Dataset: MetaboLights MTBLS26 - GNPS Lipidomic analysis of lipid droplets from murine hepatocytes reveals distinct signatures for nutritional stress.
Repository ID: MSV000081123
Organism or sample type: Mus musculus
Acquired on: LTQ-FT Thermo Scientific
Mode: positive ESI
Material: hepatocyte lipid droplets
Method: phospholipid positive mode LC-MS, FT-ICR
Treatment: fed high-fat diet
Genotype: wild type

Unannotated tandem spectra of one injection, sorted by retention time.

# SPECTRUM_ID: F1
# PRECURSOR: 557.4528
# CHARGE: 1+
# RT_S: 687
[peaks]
[137.156,100] | [191.170,81] | [205.155,66] | [227.137,58] |
[241.075,32] | [283.165,703] | [301.199,427] | [521.483,52] |
[539.438,1000]
//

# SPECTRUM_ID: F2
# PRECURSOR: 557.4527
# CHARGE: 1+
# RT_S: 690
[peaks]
[187.041,42] | [205.195,103] | [221.229,64] | [241.175,43] |
[265.054,35] | [283.145,639] | [301.286,390] | [539.326,1000]
//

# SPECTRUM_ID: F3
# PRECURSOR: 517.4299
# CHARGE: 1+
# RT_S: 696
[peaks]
[327.210,266] | [328.210,411] | [355.221,480] | [356.200,1000]
//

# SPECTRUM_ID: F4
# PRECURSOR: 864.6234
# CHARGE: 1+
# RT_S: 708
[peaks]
[353.407,158] | [476.339,328] | [564.509,1000] | [576.455,66] |
[578.411,243] | [590.209,433] | [592.818,62] | [603.545,61] |
[610.055,137] | [647.545,60] | [651.455,50] | [709.859,209] |
[779.542,242] | [795.505,113] | [804.343,738] | [806.144,607] |
[806.744,582] | [818.800,260] | [846.000,66] | [846.680,275]
//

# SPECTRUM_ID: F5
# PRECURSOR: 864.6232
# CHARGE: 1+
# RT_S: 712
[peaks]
[564.478,1000] | [573.545,40] | [576.455,49] | [578.410,107] |
[581.641,219] | [590.479,308] | [591.501,111] | [594.040,115] |
[604.364,42] | [608.166,193] | [610.357,226] | [667.220,110] |
[759.506,138] | [777.397,245] | [779.444,627] | [783.818,41] |
[787.408,94] | [804.376,317] | [805.727,53] | [806.701,589] |
[817.914,168] | [818.454,725] | [818.959,96] | [846.357,293] |
[853.864,115]
//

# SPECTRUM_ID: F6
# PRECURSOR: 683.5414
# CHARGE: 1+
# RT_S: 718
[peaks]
[197.218,33] | [265.284,73] | [267.150,176] | [283.210,70] |
[285.252,122] | [362.217,76] | [363.286,44] | [364.229,842] |
[366.363,71] | [383.321,43] | [409.235,56] | [569.591,35] |
[648.418,1000] | [665.986,241] | [666.497,901]
//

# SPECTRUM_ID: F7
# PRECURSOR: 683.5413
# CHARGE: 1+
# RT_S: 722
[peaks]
[201.124,54] | [265.203,34] | [267.156,163] | [269.201,38] |
[283.283,69] | [285.304,79] | [364.205,692] | [366.244,76] |
[383.353,55] | [551.382,32] | [569.500,39] | [648.366,854] |
[665.468,42] | [666.401,1000]
//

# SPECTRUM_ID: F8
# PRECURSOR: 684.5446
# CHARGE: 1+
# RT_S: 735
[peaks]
[221.171,51] | [285.322,58] | [341.003,398] | [355.059,207] |
[364.428,167] | [365.370,152] | [378.180,40] | [408.311,34] |
[429.047,1000] | [649.405,177] | [667.497,313]
//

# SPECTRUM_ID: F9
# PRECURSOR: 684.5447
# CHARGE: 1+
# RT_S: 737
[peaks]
[281.202,55] | [332.764,39] | [341.070,332] | [355.080,323] |
[365.282,99] | [429.034,1000] | [488.516,53] | [570.683,56] |
[649.437,120] | [667.425,101]
//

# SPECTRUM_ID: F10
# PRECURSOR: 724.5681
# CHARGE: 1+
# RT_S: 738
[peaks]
[423.414,65] | [425.265,1000] | [437.145,48] | [450.352,111] |
[451.238,979] | [453.461,507] | [464.500,43] | [549.379,88] |
[576.955,36] | [577.528,734] | [579.713,99] | [591.456,70] |
[622.321,66] | [655.855,50] | [679.415,54] | [707.552,58]
//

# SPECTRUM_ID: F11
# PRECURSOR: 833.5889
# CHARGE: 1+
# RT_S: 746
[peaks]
[222.131,66] | [355.039,417] | [503.443,113] | [504.445,323] |
[505.656,184] | [507.414,119] | [522.369,487] | [523.546,77] |
[528.209,521] | [529.314,331] | [546.453,483] | [546.973,229] |
[550.338,1000] | [551.320,516] | [552.051,77] | [553.457,135] |
[568.195,306] | [648.541,121] | [649.390,911] | [650.518,223] |
[734.870,88] | [745.560,215] | [746.543,408] | [748.412,434] |
[772.823,579] | [773.612,724] | [774.560,745] | [815.346,135]
//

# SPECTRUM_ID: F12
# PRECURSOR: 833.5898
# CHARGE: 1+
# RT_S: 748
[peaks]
[266.990,140] | [355.361,130] | [472.974,180] | [480.296,164] |
[502.571,364] | [504.301,685] | [505.418,240] | [522.315,436] |
[523.262,854] | [526.334,425] | [527.433,526] | [528.497,245] |
[529.365,118] | [544.411,694] | [546.383,1000] | [547.375,365] |
[550.404,979] | [551.456,254] | [568.397,182] | [575.012,137] |
[626.583,118] | [648.378,135] | [649.314,979] | [765.069,189] |
[773.483,867] | [774.637,530] | [814.745,192] | [815.593,112]
//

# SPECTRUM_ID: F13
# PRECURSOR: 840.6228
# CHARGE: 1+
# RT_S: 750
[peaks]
[541.226,30] | [657.655,101] | [664.404,349] | [685.435,114] |
[699.542,129] | [781.394,1000]
//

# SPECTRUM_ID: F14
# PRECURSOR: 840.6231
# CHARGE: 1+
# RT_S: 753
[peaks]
[528.404,42] | [595.689,48] | [652.636,33] | [657.464,219] |
[664.544,724] | [689.594,59] | [699.471,306] | [781.440,1000] |
[788.595,52] | [794.589,62]
//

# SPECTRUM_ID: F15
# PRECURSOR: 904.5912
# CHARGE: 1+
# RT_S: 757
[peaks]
[601.731,49] | [602.616,126] | [603.496,623] | [604.448,1000] |
[605.524,85] | [606.410,115] | [629.329,39] | [630.530,52] |
[844.540,55] | [845.482,57] | [868.761,75] | [886.568,410]
//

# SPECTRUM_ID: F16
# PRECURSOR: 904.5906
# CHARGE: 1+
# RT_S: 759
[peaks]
[478.459,40] | [576.407,50] | [577.656,93] | [578.590,36] |
[601.528,63] | [602.507,110] | [603.436,649] | [604.404,1000] |
[605.556,143] | [606.401,72] | [630.524,138] | [631.657,89] |
[844.333,54] | [868.878,40] | [886.593,510]
//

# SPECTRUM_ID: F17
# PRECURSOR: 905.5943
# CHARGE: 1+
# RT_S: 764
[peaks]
[286.985,30] | [575.434,94] | [577.452,457] | [603.432,403] |
[604.533,154] | [605.434,1000] | [607.474,60] | [631.621,542] |
[887.558,324]
//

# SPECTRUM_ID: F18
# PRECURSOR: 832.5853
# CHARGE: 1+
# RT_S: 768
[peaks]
[504.315,89] | [522.325,175] | [550.201,219] | [568.404,45] |
[648.499,62] | [771.206,61] | [772.327,1000] | [773.294,484] |
[815.406,35]
//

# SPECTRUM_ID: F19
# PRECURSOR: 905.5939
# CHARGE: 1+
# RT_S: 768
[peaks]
[575.489,62] | [576.633,39] | [577.552,612] | [603.420,415] |
[604.474,98] | [605.408,1000] | [607.408,72] | [631.570,511] |
[887.669,213]
//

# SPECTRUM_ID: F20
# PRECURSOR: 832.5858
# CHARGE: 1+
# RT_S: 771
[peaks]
[371.091,44] | [445.448,72] | [504.315,236] | [505.508,74] |
[520.266,61] | [522.369,433] | [528.050,36] | [546.457,56] |
[550.364,581] | [568.543,54] | [648.636,99] | [649.626,142] |
[771.393,118] | [772.419,1000] | [772.949,340] | [773.567,422]
//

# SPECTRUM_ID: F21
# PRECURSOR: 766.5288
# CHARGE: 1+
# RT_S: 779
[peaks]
[339.223,38] | [623.467,107] | [624.481,203] | [625.453,1000]
//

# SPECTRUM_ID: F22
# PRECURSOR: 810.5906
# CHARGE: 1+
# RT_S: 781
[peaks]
[184.001,1000] | [185.066,283] | [186.142,114] | [524.238,31] |
[527.313,46] | [528.186,36]
//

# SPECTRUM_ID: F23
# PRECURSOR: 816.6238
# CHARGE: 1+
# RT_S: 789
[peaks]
[183.144,80] | [184.225,80] | [478.182,31] | [559.407,84] |
[633.501,109] | [675.530,634] | [757.387,1000] | [799.364,39]
//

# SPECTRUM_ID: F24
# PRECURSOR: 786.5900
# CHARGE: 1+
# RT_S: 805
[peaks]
[184.053,1000] | [185.052,246] | [186.038,142] | [645.413,32] |
[743.338,63]
//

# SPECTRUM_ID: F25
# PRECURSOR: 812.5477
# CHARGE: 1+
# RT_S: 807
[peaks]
[184.053,263] | [185.076,105] | [186.050,67] | [341.251,81] |
[627.415,1000] | [627.936,37] | [714.568,39] | [769.457,68]
//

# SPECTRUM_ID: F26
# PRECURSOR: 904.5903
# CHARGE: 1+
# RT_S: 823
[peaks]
[576.541,98] | [578.500,47] | [603.417,739] | [604.571,1000] |
[605.501,33] | [629.310,30] | [630.770,31] | [886.667,224]
//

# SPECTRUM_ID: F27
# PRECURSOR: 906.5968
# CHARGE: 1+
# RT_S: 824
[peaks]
[355.056,53] | [575.796,34] | [576.377,65] | [577.555,322] |
[578.542,500] | [603.500,272] | [604.485,386] | [605.471,460] |
[606.469,1000] | [631.570,309] | [632.546,630] | [634.337,37] |
[888.431,258] | [889.069,81]
//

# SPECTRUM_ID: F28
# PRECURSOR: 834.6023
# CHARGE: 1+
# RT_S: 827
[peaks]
[207.894,423] | [377.827,32] | [463.245,50] | [506.504,306] |
[524.323,189] | [550.173,184] | [550.693,110] | [552.451,171] |
[627.469,235] | [649.593,1000] | [651.042,144] | [719.656,41] |
[747.352,732] | [773.734,112] | [774.652,364] | [775.564,316]
//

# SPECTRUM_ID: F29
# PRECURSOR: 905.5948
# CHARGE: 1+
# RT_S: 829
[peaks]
[575.522,65] | [577.417,630] | [603.473,515] | [604.434,110] |
[605.461,1000] | [607.630,44] | [631.408,659] | [887.619,254]
//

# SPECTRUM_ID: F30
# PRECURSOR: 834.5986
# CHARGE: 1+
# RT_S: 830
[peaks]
[198.180,61] | [208.041,382] | [313.317,37] | [365.316,39] |
[461.098,71] | [504.550,40] | [506.497,117] | [522.588,66] |
[524.387,311] | [526.205,151] | [529.831,64] | [544.439,109] |
[548.191,169] | [549.456,66] | [550.358,292] | [552.358,157] |
[562.053,49] | [568.381,53] | [570.444,123] | [627.522,335] |
[649.387,854] | [651.521,130] | [736.428,155] | [747.412,937] |
[773.620,75] | [774.383,1000] | [775.537,163] | [815.594,84]
//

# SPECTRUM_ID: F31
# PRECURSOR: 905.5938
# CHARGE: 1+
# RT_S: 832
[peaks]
[575.623,84] | [577.438,732] | [603.463,473] | [604.486,99] |
[605.452,1000] | [606.576,34] | [607.546,53] | [631.448,646] |
[887.676,262]
//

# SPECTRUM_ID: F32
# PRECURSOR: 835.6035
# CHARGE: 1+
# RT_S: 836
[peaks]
[207.910,579] | [505.290,65] | [506.424,190] | [507.156,74] |
[522.546,139] | [524.304,499] | [525.377,135] | [526.432,90] |
[530.358,262] | [535.345,94] | [544.371,69] | [549.343,57] |
[550.288,366] | [551.272,640] | [552.500,182] | [568.300,361] |
[596.058,74] | [627.532,64] | [628.361,552] | [649.552,314] |
[650.485,1000] | [737.801,103] | [747.502,323] | [748.402,241] |
[774.276,85] | [775.251,664] | [776.169,270] | [776.719,172]
//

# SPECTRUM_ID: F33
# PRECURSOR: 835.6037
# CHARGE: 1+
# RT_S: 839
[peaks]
[208.130,207] | [227.278,50] | [282.285,74] | [506.379,309] |
[507.279,116] | [522.432,140] | [524.425,548] | [525.305,171] |
[527.152,81] | [531.265,51] | [548.312,193] | [549.133,91] |
[550.261,1000] | [551.456,312] | [552.304,138] | [627.453,70] |
[628.365,90] | [649.453,308] | [650.443,443] | [651.357,142] |
[652.566,110] | [668.272,105] | [737.171,150] | [737.789,49] |
[747.507,191] | [748.300,400] | [775.373,822] | [776.523,553]
//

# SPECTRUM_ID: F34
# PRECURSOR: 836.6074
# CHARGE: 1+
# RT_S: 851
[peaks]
[208.022,292] | [373.186,338] | [487.450,516] | [507.367,385] |
[508.731,107] | [524.238,220] | [525.469,130] | [526.504,307] |
[528.321,103] | [532.240,270] | [532.830,85] | [550.188,101] |
[551.504,788] | [552.428,1000] | [553.943,148] | [554.484,474] |
[570.322,59] | [574.497,48] | [629.775,66] | [649.463,218] |
[651.655,214] | [653.556,325] | [738.602,322] | [749.539,282] |
[768.320,200] | [776.258,311] | [777.373,673] | [793.512,636]
//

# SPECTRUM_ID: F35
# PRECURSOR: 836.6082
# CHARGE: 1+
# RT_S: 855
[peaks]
[208.131,426] | [373.196,762] | [485.506,450] | [487.438,114] |
[508.196,1000] | [522.386,213] | [524.178,176] | [525.285,425] |
[526.350,518] | [546.353,142] | [550.380,334] | [551.084,668] |
[551.723,316] | [552.419,939] | [553.681,134] | [554.391,786] |
[570.340,298] | [598.525,138] | [629.708,471] | [649.272,121] |
[651.353,311] | [652.805,166] | [748.488,304] | [749.543,101] |
[768.409,495] | [776.459,242] | [777.404,786] | [793.620,977]
//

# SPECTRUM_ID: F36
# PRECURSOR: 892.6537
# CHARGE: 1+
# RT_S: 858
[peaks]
[393.182,32] | [478.319,117] | [546.273,38] | [577.818,37] |
[626.364,30] | [636.678,86] | [782.138,83] | [807.619,1000] |
[810.600,89] | [824.617,198] | [832.647,293] | [833.684,94] |
[834.538,495] | [874.501,63]
//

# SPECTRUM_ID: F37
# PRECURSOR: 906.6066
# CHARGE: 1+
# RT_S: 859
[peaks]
[341.229,37] | [479.308,32] | [577.255,372] | [577.794,128] |
[578.477,655] | [599.674,43] | [603.612,125] | [604.380,457] |
[605.476,489] | [606.399,1000] | [631.648,228] | [632.508,713] |
[633.771,41] | [770.771,57] | [847.408,37] | [870.872,32] |
[888.299,434] | [888.894,283]
//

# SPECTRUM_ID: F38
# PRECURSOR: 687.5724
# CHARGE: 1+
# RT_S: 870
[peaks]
[219.222,95] | [351.275,1000] | [382.818,44] | [407.192,944]
//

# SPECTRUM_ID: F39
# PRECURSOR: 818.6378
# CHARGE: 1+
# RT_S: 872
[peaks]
[635.468,155] | [677.524,183] | [759.403,1000]
//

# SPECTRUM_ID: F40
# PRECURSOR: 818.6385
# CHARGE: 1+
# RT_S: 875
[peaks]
[184.041,44] | [635.425,108] | [677.495,312] | [759.330,1000] |
[759.933,32]
//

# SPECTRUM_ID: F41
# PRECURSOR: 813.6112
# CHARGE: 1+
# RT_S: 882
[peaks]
[184.016,1000] | [185.004,328] | [186.135,195] | [526.366,32] |
[528.281,53]
//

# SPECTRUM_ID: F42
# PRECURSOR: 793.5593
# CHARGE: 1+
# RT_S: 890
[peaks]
[341.229,75] | [342.154,101] | [603.772,70] | [651.571,305] |
[652.475,1000] | [733.774,43] | [749.586,145] | [750.592,46] |
[775.645,93]
//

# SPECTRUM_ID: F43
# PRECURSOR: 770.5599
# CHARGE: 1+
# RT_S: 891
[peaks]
[184.119,36] | [342.200,38] | [627.498,114] | [628.501,222] |
[629.434,1000]
//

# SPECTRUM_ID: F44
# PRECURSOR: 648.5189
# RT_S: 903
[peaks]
[201.061,70] | [203.133,67] | [259.223,47] | [269.189,189] |
[287.145,401] | [327.169,1000] | [487.334,457] | [631.320,333]
//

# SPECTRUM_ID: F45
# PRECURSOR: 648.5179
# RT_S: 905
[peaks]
[201.119,79] | [203.129,55] | [259.208,38] | [269.178,206] |
[287.196,442] | [327.167,1000] | [487.286,458] | [631.287,332]
//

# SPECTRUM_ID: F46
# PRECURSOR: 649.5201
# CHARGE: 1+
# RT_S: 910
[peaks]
[161.028,78] | [189.229,39] | [201.185,43] | [203.253,40] |
[259.954,66] | [269.313,230] | [270.265,420] | [287.208,398] |
[288.224,507] | [298.364,52] | [326.286,52] | [327.240,1000] |
[328.256,647] | [351.014,94] | [360.077,41] | [383.222,54] |
[487.285,40] | [488.325,474] | [515.095,40] | [575.585,70] |
[614.324,102] | [621.705,44] | [632.287,382]
//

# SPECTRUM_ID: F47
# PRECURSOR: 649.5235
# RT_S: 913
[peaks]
[201.125,71] | [202.226,34] | [203.126,96] | [204.248,49] |
[269.219,213] | [270.160,176] | [287.178,396] | [288.212,290] |
[327.196,1000] | [328.130,832] | [344.376,34] | [487.359,118] |
[488.283,667] | [614.516,40] | [632.332,383]
//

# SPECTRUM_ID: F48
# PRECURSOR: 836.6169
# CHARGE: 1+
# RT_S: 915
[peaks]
[505.900,44] | [524.200,209] | [526.230,165] | [532.489,97] |
[550.331,198] | [551.769,147] | [552.347,165] | [552.953,45] |
[570.592,57] | [649.467,72] | [652.447,36] | [653.513,51] |
[775.494,66] | [776.410,1000] | [777.394,300]
//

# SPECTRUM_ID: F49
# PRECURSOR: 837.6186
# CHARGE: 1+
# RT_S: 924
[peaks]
[506.652,118] | [507.413,67] | [508.222,218] | [524.375,79] |
[526.385,168] | [550.201,206] | [552.452,641] | [653.387,143] |
[654.693,365] | [776.391,1000] | [777.599,53] | [778.563,76]
//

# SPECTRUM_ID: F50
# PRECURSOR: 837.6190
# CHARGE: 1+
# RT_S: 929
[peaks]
[506.149,289] | [506.682,78] | [507.549,116] | [523.998,420] |
[524.703,194] | [525.410,566] | [535.199,176] | [552.345,138] |
[553.192,230] | [553.709,54] | [651.767,49] | [653.760,33] |
[654.298,202] | [739.981,96] | [776.836,150] | [777.555,1000] |
[778.443,995]
//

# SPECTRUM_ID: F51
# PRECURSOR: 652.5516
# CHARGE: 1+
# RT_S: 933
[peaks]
[154.036,216] | [164.986,402] | [201.192,473] | [227.094,385] |
[285.191,438] | [290.315,267] | [316.208,595] | [326.135,239] |
[327.251,605] | [328.387,1000] | [342.679,173] | [346.352,321] |
[348.125,753] | [351.273,54] | [366.260,398] | [383.230,155] |
[453.273,75] | [462.774,339] | [463.450,321] | [487.548,702] |
[488.323,175] | [490.588,187] | [491.540,295] | [574.370,246] |
[607.405,157] | [634.408,256] | [635.318,182]
//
